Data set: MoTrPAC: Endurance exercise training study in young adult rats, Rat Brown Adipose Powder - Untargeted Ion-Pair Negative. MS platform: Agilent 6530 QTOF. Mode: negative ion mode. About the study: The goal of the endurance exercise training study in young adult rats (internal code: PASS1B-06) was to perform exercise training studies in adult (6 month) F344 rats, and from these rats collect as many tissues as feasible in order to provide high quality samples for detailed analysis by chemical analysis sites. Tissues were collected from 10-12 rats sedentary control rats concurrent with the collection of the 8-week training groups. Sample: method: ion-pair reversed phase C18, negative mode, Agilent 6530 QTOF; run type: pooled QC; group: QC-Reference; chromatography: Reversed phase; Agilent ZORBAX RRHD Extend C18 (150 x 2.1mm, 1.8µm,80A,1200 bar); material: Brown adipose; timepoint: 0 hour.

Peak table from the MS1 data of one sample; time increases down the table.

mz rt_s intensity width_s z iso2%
558.325 829 2.8e3 4 - -
752.058 829 2.6e3 11 - -
673.023 829 2.3e3 15 - -
632.016 829 1.8e3 10 - -
868.064 830 4.5e3 58 - -
774.049 830 2.4e3 11 - -
391.289 830 2.2e3 26 - -
813.037 830 2.2e3 6 - -
327.162 830 2.1e3 4 - -
597.014 830 2.1e3 9 - -
714.031 830 1.9e3 11 - -
599.010 831 2.0e3 14 - -
731.038 831 1.8e3 12 - -
496.305 832 5.5e3 7 1 -
690.051 832 2.2e3 5 - -
676.030 832 1.8e3 13 - -
407.280 833 5.3e3 5 - -
514.361 833 3.2e3 5 - -
1038.019 834 4.8e3 42 - -
352.245 834 2.0e3 56 - -
613.009 834 2.0e3 9 - -
748.035 834 1.9e3 11 - -
426.261 835 3.3e3 5 - -
679.026 835 2.4e3 7 - -
911.003 835 2.3e3 40 - -
712.032 835 1.8e3 7 - -
642.029 835 1.7e3 7 - -
617.009 836 2.2e3 7 - -
1073.052 836 2.2e3 10 - -
802.053 836 2.0e3 16 - -
1109.059 836 1.9e3 9 - -
1059.041 836 1.9e3 10 - -
1149.062 836 1.8e3 10 - -
730.038 836 1.8e3 8 - -
722.038 837 2.1e3 10 - -
473.221 837 2.1e3 18 - -
954.253 837 1.9e3 9 - -
987.037 837 1.8e3 6 - -
1123.004 838 5.2e3 34 - -
953.042 838 4.7e3 61 - -
498.291 838 3.8e3 13 - -
328.199 838 3.2e3 49 - -
728.032 838 1.9e3 7 - -
472.260 840 2.6e3 15 - -
1179.062 840 2.6e3 14 - -
404.277 840 2.5e3 5 - -
1103.052 840 2.4e3 15 - -
1133.062 840 2.4e3 10 - -
995.041 840 2.3e3 11 - -
1099.055 840 2.2e3 9 - -
1075.050 840 2.2e3 13 - -
1193.069 840 2.2e3 10 - -
1163.055 840 2.1e3 13 - -
1143.052 840 2.1e3 9 - -
1041.047 840 2.1e3 10 - -
1039.228 840 2.0e3 12 - -
1085.053 840 2.0e3 16 - -
544.281 840 1.8e3 12 - -
1124.207 840 1.8e3 9 - -
997.043 840 1.8e3 16 - -
939.029 840 1.7e3 8 - -
280.159 841 3.7e3 60 - -
467.286 841 3.1e3 16 - -
1087.052 841 2.7e3 10 - -
1169.061 841 2.7e3 13 1 -
1043.042 841 2.4e3 6 - -
1155.061 841 2.4e3 14 - -
1197.058 841 2.4e3 14 - -
1105.054 841 2.4e3 12 1 -
1093.046 841 2.3e3 12 - -
1159.061 841 2.2e3 9 - -
1095.057 841 2.1e3 15 1 -
1139.051 841 2.0e3 13 1 -
1191.059 841 2.0e3 11 - -
1027.048 841 2.0e3 10 - -
1045.053 841 2.0e3 13 - -
1181.062 841 2.0e3 9 - -
1071.046 841 2.0e3 17 1 -
1021.039 841 2.0e3 12 - -
283.264 841 1.9e3 42 - -
1029.041 841 1.9e3 12 - -
1031.047 841 1.9e3 9 - -
1165.926 841 1.8e3 28 - -
999.036 842 2.1e3 6 - -
1105.015 844 3.5e3 7 - -
1107.018 844 3.1e3 7 - -
1083.014 844 2.8e3 7 - -
467.272 844 2.5e3 7 - -
1039.197 844 2.2e3 7 - -
484.261 846 3.6e3 7 - -
1053.010 846 2.9e3 7 - -
1109.014 846 2.6e3 6 - -
544.263 846 2.5e3 7 - -
1065.011 846 2.2e3 7 - -
1056.025 846 2.1e3 7 - -
1088.031 846 2.0e3 6 - -
741.014 846 2.0e3 7 - -
1124.170 846 1.9e3 7 - -
973.006 846 1.8e3 7 - -
726.996 846 1.8e3 17 - -
941.011 846 1.8e3 10 1 -
977.007 846 1.8e3 6 - -
983.971 847 5.4e3 7 - -
1122.979 847 5.2e3 7 - -
389.296 847 3.8e3 7 - -
1141.019 847 3.2e3 7 - -
280.150 847 3.2e3 7 - -
1038.999 847 3.2e3 7 - -
1095.017 847 3.2e3 7 - -
1113.018 847 3.1e3 7 1 -
1129.019 847 3.0e3 7 - -
1167.021 847 3.0e3 7 1 -
1171.021 847 2.8e3 7 1 -
1121.020 847 2.7e3 7 - -
1190.027 847 2.7e3 10 - -
954.015 847 2.6e3 7 - -
1150.038 847 2.5e3 10 - -
472.246 847 2.5e3 7 - -
1166.027 847 2.5e3 7 - -
1021.007 847 2.4e3 9 1 -
1019.011 847 2.4e3 7 - -
999.007 847 2.2e3 7 - -
954.221 847 2.2e3 7 - -
1092.019 847 2.1e3 7 - -
1124.022 847 2.0e3 9 - -
1136.033 847 2.0e3 7 - -
965.001 847 2.0e3 6 - -
971.003 847 1.9e3 7 - -
231.933 848 6.8e3 23 - -
983.968 848 5.6e3 44 - -
1015.000 848 2.4e3 5 - -
811.976 848 2.1e3 12 - -
976.989 848 2.0e3 11 - -
925.000 848 1.7e3 6 - -
1163.023 849 3.4e3 7 - -
1169.020 849 3.4e3 7 - -
1125.018 849 3.3e3 7 1 -
1133.020 849 3.2e3 7 - -
1096.997 849 3.1e3 23 - -
1139.023 849 3.0e3 7 - -
1161.023 849 2.9e3 10 - -
1155.021 849 2.9e3 7 - -
1157.020 849 2.8e3 7 - -
295.127 849 2.7e3 7 - -
910.979 849 2.6e3 7 - -
1081.002 849 2.6e3 7 - -
1030.024 849 2.6e3 7 - -
1182.023 849 2.5e3 7 - -
1045.011 849 2.5e3 7 - -
1061.011 849 2.5e3 7 - -
1188.032 849 2.4e3 7 - -
1128.019 849 2.4e3 9 - -
988.993 849 2.3e3 32 - -
1068.028 849 2.1e3 7 - -
283.255 849 2.1e3 7 - -
998.019 849 2.0e3 7 - -
934.986 849 2.0e3 10 - -
1028.018 849 1.9e3 7 - -
954.996 849 1.8e3 5 - -
1147.011 850 3.3e3 12 - -
1069.011 850 2.9e3 8 - -
1110.021 850 2.7e3 8 - -
1067.011 850 2.7e3 10 - -
1086.024 850 2.7e3 9 - -
1031.004 850 2.5e3 6 - -
1050.026 850 2.4e3 8 - -
1054.019 850 2.2e3 8 - -
990.010 850 2.0e3 11 - -
783.051 850 2.0e3 17 - -
940.988 850 2.0e3 15 - -
939.000 850 2.0e3 10 - -
974.984 850 2.0e3 8 - -
1094.992 851 3.7e3 27 - -
1185.002 851 3.5e3 30 - -
1186.999 851 3.5e3 25 - -
1168.999 851 3.5e3 33 - -
1140.996 851 3.4e3 29 - -
1134.996 851 3.3e3 25 - -
1175.001 851 3.3e3 24 - -
1156.999 851 3.2e3 28 - -
295.123 851 3.2e3 10 - -
1133.001 851 3.1e3 27 - -
1108.995 851 3.1e3 29 - -
1101.000 851 3.1e3 23 - -
1092.997 851 3.0e3 25 - -
1104.998 851 2.9e3 30 - -
1074.988 851 2.8e3 8 - -
1024.996 851 2.6e3 30 - -
956.985 851 2.5e3 35 - -
1039.181 851 2.4e3 17 - -
964.987 851 2.1e3 26 - -
952.996 852 5.8e3 19 - -
471.242 852 5.7e3 16 - -
1143.003 852 3.7e3 28 - -
1106.997 852 3.2e3 29 - -
1170.999 852 3.2e3 28 - -
1176.998 852 3.1e3 27 - -
1099.001 852 3.0e3 28 - -
984.978 852 2.9e3 35 - -
1060.999 852 2.9e3 27 - -
1054.993 852 2.8e3 26 - -
1006.991 852 2.6e3 22 - -
472.239 852 2.5e3 14 - -
960.991 852 1.9e3 8 1 -
972.988 852 1.8e3 22 - -
131.940 852 1.7e3 12 - -
283.123 853 6.9e3 9 - -
980.986 853 3.9e3 38 - -
1163.002 853 3.6e3 30 - -
694.924 853 3.5e3 5 - -
1138.999 853 3.4e3 32 - -
1064.991 853 3.0e3 28 - -
1070.992 853 3.0e3 26 - -
1112.998 853 2.9e3 29 - -
1048.993 853 2.9e3 27 - -
1000.995 853 2.4e3 19 - -
575.260 853 2.3e3 5 - -
966.989 853 2.1e3 29 - -
316.907 854 7.2e3 23 - -
1037.984 854 5.5e3 32 - -
1116.999 854 3.5e3 29 1 102
1078.996 854 3.3e3 22 - -
1072.996 854 3.3e3 25 - -
1159.004 854 3.3e3 32 - -
1036.007 854 3.1e3 34 - -
415.334 854 3.1e3 8 - -
1108.018 854 3.1e3 7 - -
1028.993 854 2.8e3 9 - -
1050.999 854 2.7e3 28 - -
1044.992 854 2.7e3 30 - -
998.989 854 2.7e3 30 - -
1034.996 854 2.5e3 21 - -
1036.992 854 2.5e3 29 - -
918.987 854 2.4e3 16 - -
994.993 854 2.3e3 32 - -
970.987 854 2.3e3 26 - -
938.987 854 2.3e3 33 - -
950.990 854 2.1e3 15 - -
485.256 854 1.9e3 13 - -
1195.004 855 3.2e3 29 1 -
1086.997 855 3.2e3 27 1 100
1165.004 855 3.1e3 28 1 101
1176.008 855 3.1e3 43 - -
1058.995 855 3.0e3 28 - -
1152.997 855 3.0e3 25 - -
1151.000 855 3.0e3 26 - -
1056.005 855 2.9e3 37 - -
1056.994 855 2.8e3 31 - -
1012.989 855 2.5e3 34 - -
1054.004 855 2.5e3 6 - -
1022.997 855 2.5e3 33 - -
498.271 855 2.4e3 10 - -
311.209 855 2.3e3 7 - -
1124.152 855 2.3e3 17 1 -
970.004 855 2.2e3 13 - -
992.990 855 2.1e3 13 - -
825.985 855 2.0e3 29 - -
911.990 855 1.9e3 19 - -
936.987 855 1.8e3 21 - -
908.993 855 1.8e3 25 - -
399.306 855 1.7e3 34 - -
293.199 856 6.1e3 10 - -
1144.998 856 3.9e3 30 - -
1182.999 856 3.6e3 15 - -
1136.998 856 3.5e3 25 - -
1090.999 856 3.4e3 28 - -
1178.997 856 3.2e3 25 - -
1173.001 856 3.2e3 26 - -
1066.990 856 3.1e3 20 - -
1102.007 856 3.0e3 13 1 -
1120.996 856 2.9e3 29 - -
1026.006 856 2.8e3 15 - -
1046.987 856 2.7e3 18 - -
1114.010 856 2.6e3 9 - -
1004.992 856 2.5e3 24 - -
996.991 856 2.5e3 34 - -
100.931 856 2.5e3 55 - -
1018.992 856 2.3e3 19 - -
963.992 856 2.0e3 12 - -
896.959 856 2.0e3 14 - -
542.292 856 1.8e3 28 - -
434.269 857 5.8e3 6 1 -
295.214 857 4.5e3 9 1 -
1144.010 857 3.7e3 39 - -
1040.993 857 3.5e3 30 - -
1128.997 857 3.4e3 24 1 -
1160.997 857 3.4e3 34 1 -
1080.005 857 3.3e3 33 - -
1046.005 857 3.1e3 33 - -
910.968 857 2.7e3 22 - -
951.995 857 2.5e3 19 - -
988.001 857 2.3e3 14 - -
913.999 857 2.2e3 12 - -
924.985 857 2.1e3 7 - -
930.000 857 2.1e3 15 1 -
912.986 857 1.8e3 32 - -
132.919 858 4.3e3 46 - -
484.254 858 4.2e3 23 1 -
1038.988 858 3.7e3 15 - -
1168.012 858 3.3e3 36 - -
1114.998 858 3.2e3 32 - -
1126.994 858 3.1e3 35 - -
1189.011 858 3.0e3 26 - -
1022.003 858 3.0e3 33 - -
1047.998 858 3.0e3 15 - -
1052.005 858 3.0e3 40 1 -
1179.007 858 2.8e3 23 - -
1020.990 858 2.7e3 21 - -
986.010 858 2.6e3 17 - -
958.991 858 2.5e3 25 - -
945.993 858 2.3e3 28 - -
1000.007 858 2.3e3 15 - -
962.984 858 2.0e3 36 - -
941.997 858 2.0e3 32 1 -
1197.000 859 3.7e3 30 - -
1112.009 859 3.5e3 27 - -
1124.004 859 3.4e3 40 - -
1140.009 859 3.4e3 17 - -
1060.005 859 3.3e3 32 - -
1182.011 859 3.2e3 34 - -
1034.002 859 3.2e3 38 - -
1026.995 859 3.1e3 24 1 -
1044.004 859 3.0e3 44 - -
1068.007 859 3.0e3 42 - -
1111.003 859 2.9e3 34 - -
1066.008 859 2.8e3 16 - -
1008.997 859 2.4e3 29 - -
573.293 859 2.3e3 18 - -
927.992 859 2.3e3 28 - -
1002.994 859 2.2e3 33 - -
456.289 859 2.1e3 6 - -
933.998 859 2.0e3 15 - -
926.985 859 1.7e3 32 - -
1122.967 860 5.8e3 20 - -
266.202 860 4.9e3 6 - -
1076.994 860 3.5e3 26 - -
1106.005 860 3.4e3 33 - -
1058.005 860 3.3e3 38 - -
975.996 860 3.1e3 38 - -
1126.009 860 3.1e3 40 - -
1146.993 860 3.0e3 31 - -
1018.007 860 3.0e3 28 - -
1064.005 860 2.9e3 17 - -
981.991 860 2.8e3 43 - -
1032.989 860 2.7e3 19 - -
960.002 860 2.7e3 20 - -
957.996 860 2.6e3 27 - -
329.194 860 2.2e3 5 - -
946.983 860 2.1e3 14 - -
126.984 860 2.0e3 50 - -
512.285 860 1.9e3 20 - -
954.000 861 3.3e3 28 1 -
1084.004 861 3.3e3 29 1 83
1100.007 861 3.3e3 30 - -
1080.987 861 3.1e3 23 - -
1170.010 861 3.0e3 28 - -
1190.999 861 3.0e3 30 1 -
1032.007 861 2.8e3 14 - -
995.986 861 2.8e3 36 - -
987.993 861 2.6e3 26 - -
1016.994 861 2.5e3 28 - -
1010.996 861 2.1e3 26 - -
937.993 861 2.0e3 39 - -
967.999 861 2.0e3 34 - -
572.288 862 5.3e3 30 - -
744.922 862 4.8e3 4 - -
1150.011 862 3.2e3 44 - -
1040.000 862 3.1e3 38 - -
1134.008 862 3.1e3 31 - -
1164.014 862 3.0e3 34 - -
1042.002 862 3.0e3 29 - -
1076.004 862 3.0e3 20 - -
965.999 862 2.9e3 34 - -
993.997 862 2.9e3 37 - -
991.998 862 2.6e3 26 - -
468.264 862 2.2e3 33 - -
949.996 862 2.1e3 41 - -
390.293 862 1.8e3 18 - -
960.984 862 1.7e3 14 - -
605.031 863 4.2e3 5 - -
435.084 863 4.1e3 4 - -
520.057 863 4.0e3 5 - -
1110.006 863 3.3e3 29 - -
1184.012 863 3.3e3 41 - -
1146.016 863 3.2e3 35 - -
1120.002 863 3.0e3 39 - -
1003.998 863 3.0e3 38 - -
1054.002 863 3.0e3 16 - -
774.981 863 2.8e3 5 - -
1174.008 863 2.8e3 40 - -
690.006 863 2.8e3 4 - -
1050.987 863 2.6e3 11 - -
986.989 863 2.5e3 27 - -
974.992 863 2.2e3 27 - -
962.003 863 2.1e3 16 - -
556.258 863 2.0e3 17 - -
1116.003 864 3.5e3 23 - -
1098.007 864 3.4e3 26 - -
1128.010 864 3.2e3 30 - -
1158.013 864 3.2e3 39 - -
